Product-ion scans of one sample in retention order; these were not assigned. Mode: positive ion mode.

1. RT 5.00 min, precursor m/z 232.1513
-----
[107.0140,100]
[170.0744,27]
[174.1432,5]
[194.0799,5]
[200.2184,6]
[214.1068,10]
[215.1138,24]
-----

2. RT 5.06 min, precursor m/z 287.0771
-----
[145.0573,5]
[155.0236,4]
[159.1109,4]
[177.0076,100]
[183.2016,5]
[189.1335,3]
[193.0576,10]
[217.1892,6]
[224.9949,5]
[227.0141,4]
[236.7952,3]
[243.0297,5]
[251.1533,4]
[255.1698,16]
[269.1074,97]
[270.2091,8]
-----

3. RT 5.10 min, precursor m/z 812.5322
-----
[207.9117,34]
[605.5559,51]
[627.5931,100]
[674.7104,3]
[691.3772,7]
[692.6317,4]
[714.7911,30]
[725.5793,47]
[726.4951,8]
[727.8585,9]
[738.7334,4]
[794.5973,6]
[795.6843,6]
-----

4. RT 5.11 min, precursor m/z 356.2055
-----
[127.0850,5]
[250.1516,100]
[267.9639,7]
[274.1279,5]
[286.1279,90]
[316.8539,15]
[326.8498,3]
[356.2052,97]
-----

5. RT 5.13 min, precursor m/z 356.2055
-----
[250.1018,32]
[274.2043,5]
[286.0780,100]
[296.0804,3]
[320.3744,6]
[338.1558,5]
[339.1761,10]
-----

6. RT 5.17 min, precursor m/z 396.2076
-----
[117.0828,10]
[172.1385,40]
[196.1757,10]
[221.1441,15]
[243.8221,7]
[247.1551,8]
[282.1708,7]
[333.1423,7]
[336.1131,41]
[337.0402,10]
[338.0165,12]
[350.3680,6]
[351.2679,9]
[352.3079,13]
[352.9853,6]
[355.0323,13]
[361.2541,9]
[364.2487,33]
[366.1369,7]
[368.8971,10]
[378.3102,100]
[379.2245,65]
-----

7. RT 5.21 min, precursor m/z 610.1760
-----
[149.0427,18]
[167.0529,3]
[221.0809,29]
[239.0917,10]
[266.9946,4]
[281.0472,15]
[285.0056,31]
[299.0576,19]
[344.9700,5]
[355.0650,100]
[400.9790,14]
[415.0317,9]
[418.9890,6]
-----

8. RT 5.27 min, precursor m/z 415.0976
-----
[257.1841,28]
[271.2890,21]
[299.1984,23]
[311.0384,19]
[314.9487,32]
[327.1131,45]
[330.2693,27]
[331.2201,26]
[341.0595,22]
[343.2262,27]
[354.9572,44]
[355.9153,28]
[370.6604,43]
[371.9726,21]
[373.8671,18]
[379.1096,18]
[380.2310,18]
[383.2589,18]
[386.0298,23]
[397.1807,100]
[398.0231,89]
[407.0682,29]
-----

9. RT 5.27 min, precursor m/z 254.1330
-----
[105.0322,13]
[109.0994,4]
[114.0535,6]
[128.9517,8]
[140.9886,5]
[150.0527,6]
[163.8663,3]
[177.0059,19]
[187.0017,5]
[191.0835,4]
[195.1826,31]
[210.0994,9]
[210.1526,3]
[215.7557,3]
[222.1104,5]
[227.9221,7]
[231.9181,16]
[236.1597,7]
[237.9178,4]
[241.9097,4]
[254.1324,100]
-----

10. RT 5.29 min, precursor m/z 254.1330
-----
[149.1394,4]
[149.9761,5]
[156.1682,6]
[162.1135,3]
[172.1152,5]
[175.9504,7]
[192.2300,4]
[194.1039,4]
[195.1289,7]
[196.1268,11]
[198.0878,7]
[208.2468,5]
[210.1589,15]
[212.0285,8]
[215.8235,6]
[218.1505,8]
[219.0966,4]
[222.0986,13]
[226.2390,10]
[235.2376,8]
[236.1819,100]
[237.1833,36]
-----

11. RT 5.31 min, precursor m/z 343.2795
-----
[119.0034,22]
[207.0162,11]
[225.0934,11]
[231.2015,64]
[240.2448,100]
[243.1034,62]
[258.0769,7]
[283.0169,19]
[284.1468,6]
[285.1245,13]
[287.2658,6]
[297.2971,8]
[298.2049,8]
[299.0846,7]
[299.9621,7]
[307.1020,18]
[308.1436,16]
[311.2215,11]
[313.0742,12]
[325.0585,50]
[326.1868,38]
[327.0639,13]
-----

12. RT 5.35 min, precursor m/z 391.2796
-----
[71.0531,6]
[113.0515,23]
[148.9475,76]
[166.9820,18]
[260.9623,21]
[279.0873,100]
[373.3308,3]
-----

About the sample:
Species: Homo sapiens
Mass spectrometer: LTQ Orbitrap Velos
Study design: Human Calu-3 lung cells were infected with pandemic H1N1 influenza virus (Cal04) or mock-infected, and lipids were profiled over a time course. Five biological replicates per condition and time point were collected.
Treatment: pandemic H1N1 influenza virus (Cal04)
Strain: Calu-3
Method: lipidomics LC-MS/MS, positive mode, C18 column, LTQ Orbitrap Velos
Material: cultured lung cells, lipid extract
Time: 36 h
Extract: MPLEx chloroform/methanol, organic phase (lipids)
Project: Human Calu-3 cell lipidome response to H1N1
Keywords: omics, lipidomics, H7N9
